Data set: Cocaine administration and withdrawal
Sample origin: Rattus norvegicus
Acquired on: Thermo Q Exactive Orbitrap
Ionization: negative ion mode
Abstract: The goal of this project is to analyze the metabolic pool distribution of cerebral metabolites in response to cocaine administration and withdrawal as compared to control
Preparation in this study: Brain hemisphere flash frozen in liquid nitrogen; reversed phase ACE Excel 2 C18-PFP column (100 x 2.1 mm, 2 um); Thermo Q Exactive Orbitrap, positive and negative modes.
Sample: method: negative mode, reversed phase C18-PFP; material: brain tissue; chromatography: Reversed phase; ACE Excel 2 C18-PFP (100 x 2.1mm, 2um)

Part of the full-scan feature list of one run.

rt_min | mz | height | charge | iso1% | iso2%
0.72 | 91.0 | 2.2e6 | 1 | 4 | -
0.72 | 509.0 | 3.9e5 | 1 | 19 | -
0.72 | 135.0 | 2.2e5 | 1 | 6 | 6
0.72 | 341.0 | 4.2e5 | 1 | 15 | 4
0.72 | 496.0 | 1.4e5 | 1 | 27 | -
0.72 | 683.0 | 1.3e5 | 1 | 33 | 16
0.73 | 114.0 | 4.4e5 | 1 | 7 | -
0.73 | 515.2 | 9.9e4 | 1 | 27 | -
0.74 | 166.1 | 1.6e5 | - | - | -
0.75 | 158.0 | 7.8e4 | - | - | -
0.76 | 316.1 | 6.6e4 | 1 | 17 | 10
0.77 | 225.1 | 7.5e4 | 1 | 20 | -
0.78 | 408.0 | 6.1e4 | 1 | 19 | 4
0.79 | 253.1 | 1.3e6 | 1 | 10 | 3
0.79 | 507.0 | 1.7e5 | 1 | 18 | -
0.79 | 427.1 | 1.1e5 | 1 | 22 | 5
0.80 | 677.1 | 1.9e5 | 1 | 29 | 10
0.81 | 503.0 | 1.6e6 | 1 | 19 | 6
0.81 | 341.0 | 8.1e4 | 1 | 23 | -
0.82 | 389.1 | 1.4e5 | 1 | 19 | 3
0.84 | 266.1 | 1.0e5 | 1 | 15 | 3
0.85 | 116.0 | 4.2e5 | 1 | 6 | 1
0.85 | 222.0 | 6.9e4 | 1 | 14 | 7
0.85 | 179.0 | 1.4e5 | 1 | 10 | -
0.86 | 665.0 | 9.5e5 | 1 | 26 | 8
0.86 | 304.0 | 1.9e5 | 1 | 10 | 6
0.88 | 151.0 | 2.1e5 | 1 | 8 | -
0.91 | 415.2 | 2.1e5 | 1 | 20 | 5
0.93 | 862.1 | 2.0e5 | 1 | 34 | 11
0.94 | 196.0 | 5.1e5 | 1 | 11 | 2
0.94 | 393.0 | 9.0e4 | 1 | 21 | 3
0.95 | 283.1 | 9.9e4 | 1 | 13 | 3
0.97 | 305.0 | 6.5e4 | 1 | 12 | 4
0.99 | 181.0 | 1.7e5 | 1 | 8 | -
1.00 | 192.0 | 2.0e5 | 1 | 10 | 2
1.00 | 148.1 | 8.8e4 | 1 | 11 | -
1.03 | 827.1 | 1.2e6 | 1 | 30 | 10
1.03 | 978.9 | 1.5e5 | 1 | 39 | 19
1.04 | 151.0 | 4.7e5 | 1 | 9 | 6
1.05 | 357.1 | 6.9e4 | 1 | 16 | 12
1.09 | 183.0 | 6.7e4 | - | - | -
1.09 | 122.0 | 4.9e4 | 1 | 7 | -
1.11 | 299.1 | 4.9e4 | 1 | 11 | -
1.18 | 989.2 | 1.2e6 | 1 | 39 | 13
1.20 | 180.0 | 1.5e5 | 1 | 12 | 3
1.20 | 135.0 | 5.9e4 | 1 | 8 | -
1.25 | 446.9 | 9.7e4 | 1 | 20 | 5
1.25 | 223.0 | 5.8e5 | 1 | 11 | 2
1.25 | 206.0 | 1.1e5 | 1 | 12 | 2
1.26 | 242.0 | 7.5e4 | - | - | -
1.33 | 236.1 | 9.6e4 | 1 | 11 | -
1.33 | 385.2 | 6.6e4 | 1 | 18 | 4
1.34 | 130.0 | 2.3e5 | 1 | 8 | 1
1.34 | 737.3 | 1.0e5 | 1 | 23 | 9
1.36 | 278.1 | 3.4e5 | 1 | 13 | 3
1.36 | 899.6 | 2.9e5 | 1 | 39 | -
1.36 | 557.0 | 2.1e5 | 1 | 26 | 7
1.36 | 818.2 | 2.0e5 | - | - | -
1.36 | 266.1 | 5.2e4 | 1 | 13 | 5
1.36 | 899.4 | 4.8e5 | 1 | 24 | -
1.37 | 980.5 | 3.6e5 | 1 | 31 | -
1.37 | 318.1 | 1.5e5 | 1 | 16 | 7
1.38 | 522.0 | 1.2e5 | 1 | 21 | 5
1.39 | 243.0 | 1.2e6 | 1 | 10 | 2
1.39 | 133.1 | 7.4e5 | 1 | 8 | 2
1.39 | 486.9 | 5.7e5 | 1 | 16 | 6
1.39 | 111.0 | 5.5e5 | - | - | -
1.40 | 393.1 | 1.0e5 | 1 | 17 | 11
1.40 | 220.0 | 6.8e4 | 1 | 13 | 4
1.40 | 130.0 | 3.4e5 | 1 | 7 | -
1.41 | 462.1 | 7.1e4 | 1 | 29 | -
1.42 | 556.8 | 5.6e4 | - | - | -
1.42 | 218.1 | 1.3e6 | 1 | 11 | -
1.42 | 437.0 | 3.0e5 | 1 | 17 | 5
1.44 | 257.1 | 5.5e4 | 1 | 19 | -
1.45 | 204.0 | 8.1e4 | 1 | 11 | -
1.45 | 501.2 | 6.2e4 | 1 | 26 | 7
1.46 | 384.2 | 7.6e4 | 1 | 17 | -
1.46 | 247.1 | 1.5e5 | 1 | 10 | 5
1.49 | 443.2 | 2.2e5 | 1 | 23 | 6
1.49 | 314.2 | 8.9e4 | 1 | 18 | 5
1.52 | 405.1 | 3.0e5 | 1 | 16 | 4
1.53 | 673.1 | 1.4e5 | 1 | 32 | 9
1.54 | 267.1 | 3.5e6 | 1 | 12 | 2
1.54 | 535.0 | 6.6e5 | 1 | 23 | 6
1.54 | 802.8 | 4.3e5 | 1 | 34 | 9
1.54 | 275.1 | 2.4e5 | 1 | 13 | 3
1.54 | 135.0 | 6.6e4 | 1 | 5 | -
1.55 | 208.1 | 1.0e5 | 1 | 11 | 6
1.55 | 697.0 | 9.1e4 | 1 | 27 | 6
1.56 | 429.2 | 1.5e5 | 1 | 23 | 4
1.57 | 380.2 | 2.0e5 | 1 | 18 | 5
1.58 | 282.1 | 1.0e6 | 1 | 12 | 7
1.59 | 335.1 | 1.6e5 | 1 | 11 | 3
1.59 | 203.0 | 9.9e4 | 1 | 22 | 8
1.59 | 565.0 | 8.8e4 | 1 | 28 | -
1.59 | 412.2 | 8.1e4 | 1 | 27 | 10
1.59 | 847.9 | 6.7e4 | 1 | 46 | 17
1.64 | 157.1 | 5.6e4 | 1 | 8 | -
1.64 | 274.2 | 5.5e4 | 1 | 14 | -
1.64 | 210.1 | 5.2e4 | 1 | 12 | -
1.66 | 933.4 | 1.1e5 | 1 | 45 | 13
1.67 | 250.1 | 5.3e4 | - | - | -
1.68 | 369.1 | 1.7e5 | 1 | 20 | 5
1.70 | 238.1 | 1.9e5 | 1 | 15 | -
1.72 | 410.2 | 7.9e4 | - | - | -
1.75 | 267.1 | 1.2e5 | 1 | 15 | 7
1.75 | 416.2 | 9.5e4 | 1 | 18 | 10
1.75 | 279.1 | 6.3e4 | 1 | 21 | -
1.76 | 426.2 | 5.3e4 | 1 | 22 | -
1.78 | 292.1 | 5.2e5 | 1 | 13 | 2
1.78 | 369.2 | 2.7e5 | 1 | 20 | 3
1.78 | 584.5 | 9.7e4 | - | - | -
1.78 | 585.1 | 4.7e5 | 1 | 27 | 8
1.78 | 207.1 | 1.8e5 | 1 | 13 | -
1.78 | 202.1 | 5.3e4 | 1 | 10 | -
1.80 | 395.1 | 1.0e5 | 1 | 15 | 11
1.81 | 233.0 | 6.2e5 | 1 | 10 | 6
1.83 | 296.1 | 8.4e4 | 1 | 18 | -
1.85 | 352.1 | 5.9e4 | 1 | 23 | 6
1.87 | 411.2 | 8.9e4 | 1 | 23 | 7
1.88 | 499.2 | 2.3e5 | 1 | 28 | 9
1.88 | 453.3 | 1.0e5 | 1 | 29 | 6
1.89 | 172.1 | 9.9e5 | 1 | 9 | 2
1.90 | 171.2 | 6.3e4 | - | - | -
1.92 | 164.0 | 4.9e5 | 1 | 10 | 2
1.92 | 369.1 | 7.8e4 | 1 | 18 | 7
1.94 | 274.1 | 7.8e5 | 1 | 13 | 6
1.95 | 217.0 | 1.3e5 | 1 | 10 | 6
1.96 | 222.0 | 3.2e5 | 1 | 11 | 2
1.96 | 178.0 | 1.0e5 | 1 | 12 | -
1.97 | 489.0 | 6.8e4 | 1 | 27 | 5
1.97 | 266.0 | 5.2e4 | 1 | 25 | 8
1.99 | 680.2 | 7.2e4 | 1 | 31 | 11
2.01 | 345.1 | 1.8e5 | 1 | 15 | 6
2.02 | 313.1 | 6.6e4 | 1 | 19 | -
2.04 | 173.0 | 4.3e5 | 1 | 11 | 9
2.04 | 235.1 | 1.3e5 | 1 | 14 | 2
2.04 | 692.0 | 6.3e4 | 1 | 32 | -
2.05 | 518.2 | 5.1e5 | 1 | 23 | 6
2.05 | 258.1 | 2.3e5 | 1 | 12 | 6
2.05 | 777.0 | 7.2e4 | 1 | 42 | 12
2.07 | 680.3 | 4.9e4 | 1 | 37 | 12
2.10 | 188.0 | 7.0e5 | 1 | 11 | 1
2.10 | 326.1 | 1.3e5 | 1 | 20 | 12
2.10 | 144.1 | 1.3e5 | 1 | 12 | 2
2.10 | 515.0 | 7.7e4 | 1 | 25 | 8
2.10 | 363.1 | 6.7e4 | 1 | 20 | -
2.10 | 212.0 | 5.0e4 | 1 | 17 | 11
2.13 | 874.9 | 1.2e5 | 1 | 38 | 10
2.13 | 518.3 | 9.5e4 | 1 | 32 | -
2.13 | 356.2 | 3.7e6 | 1 | 20 | 4
2.13 | 712.9 | 1.9e6 | 1 | 37 | 8
2.13 | 712.2 | 3.2e5 | - | - | -
2.13 | 194.1 | 1.0e5 | 1 | 13 | -
2.14 | 208.1 | 2.7e6 | 1 | 12 | 2
2.14 | 564.1 | 1.7e5 | - | - | -
2.14 | 752.1 | 5.3e4 | 1 | 45 | -
2.15 | 564.9 | 6.0e5 | 1 | 25 | 7
2.15 | 417.1 | 3.4e5 | 1 | 24 | 8
2.15 | 722.0 | 2.5e5 | 1 | 34 | -
2.15 | 416.2 | 1.2e5 | - | - | -
2.15 | 365.1 | 2.9e5 | 1 | 18 | 4
2.15 | 559.9 | 1.2e5 | 1 | 37 | 14
2.15 | 573.9 | 9.4e4 | 1 | 33 | -
2.16 | 412.1 | 2.3e5 | 1 | 32 | 5
2.16 | 411.3 | 6.0e4 | - | - | -
2.16 | 549.2 | 5.7e4 | 1 | 35 | -
2.17 | 203.1 | 2.6e6 | 1 | 13 | 1
2.17 | 407.0 | 6.6e5 | 1 | 21 | 4
2.17 | 544.1 | 4.8e5 | 1 | 26 | 7
2.17 | 272.1 | 1.6e5 | 1 | 11 | 7
2.17 | 500.3 | 8.0e4 | 1 | 26 | 10
2.17 | 178.1 | 6.9e4 | 1 | 14 | -
2.17 | 427.2 | 1.2e5 | 1 | 19 | -
2.17 | 633.3 | 9.0e4 | 1 | 53 | 26
2.17 | 429.2 | 7.5e4 | 1 | 30 | -
2.19 | 258.1 | 7.6e4 | 1 | 13 | 24
2.22 | 356.1 | 4.6e5 | 1 | 16 | -
2.22 | 712.9 | 1.4e5 | 1 | 31 | 11
2.24 | 414.2 | 5.3e4 | 1 | 18 | -
2.26 | 249.1 | 2.8e5 | 1 | 15 | 2
2.26 | 499.0 | 7.4e4 | 1 | 17 | -
2.27 | 176.0 | 1.5e5 | 1 | 9 | -
2.29 | 194.1 | 1.2e6 | 1 | 12 | 1
2.29 | 388.9 | 1.1e5 | 1 | 18 | 5
2.35 | 373.1 | 5.0e4 | 1 | 21 | -
2.38 | 389.2 | 8.4e4 | 1 | 23 | 9
2.39 | 354.1 | 1.7e5 | 1 | 18 | 3
2.44 | 231.1 | 1.3e5 | 1 | 16 | -
2.50 | 380.1 | 2.9e5 | 1 | 22 | 3
2.57 | 309.1 | 7.4e4 | 1 | 17 | 9
2.60 | 414.2 | 1.1e5 | 1 | 20 | -
2.62 | 225.2 | 5.1e4 | - | - | -
2.63 | 389.2 | 6.5e5 | 1 | 17 | 8
2.63 | 194.1 | 5.8e4 | - | - | -
2.67 | 422.1 | 1.2e5 | 1 | 28 | -
2.69 | 424.1 | 5.2e4 | - | - | -
2.71 | 446.1 | 1.8e5 | 1 | 20 | 8
2.72 | 814.9 | 1.2e5 | 1 | 27 | 12
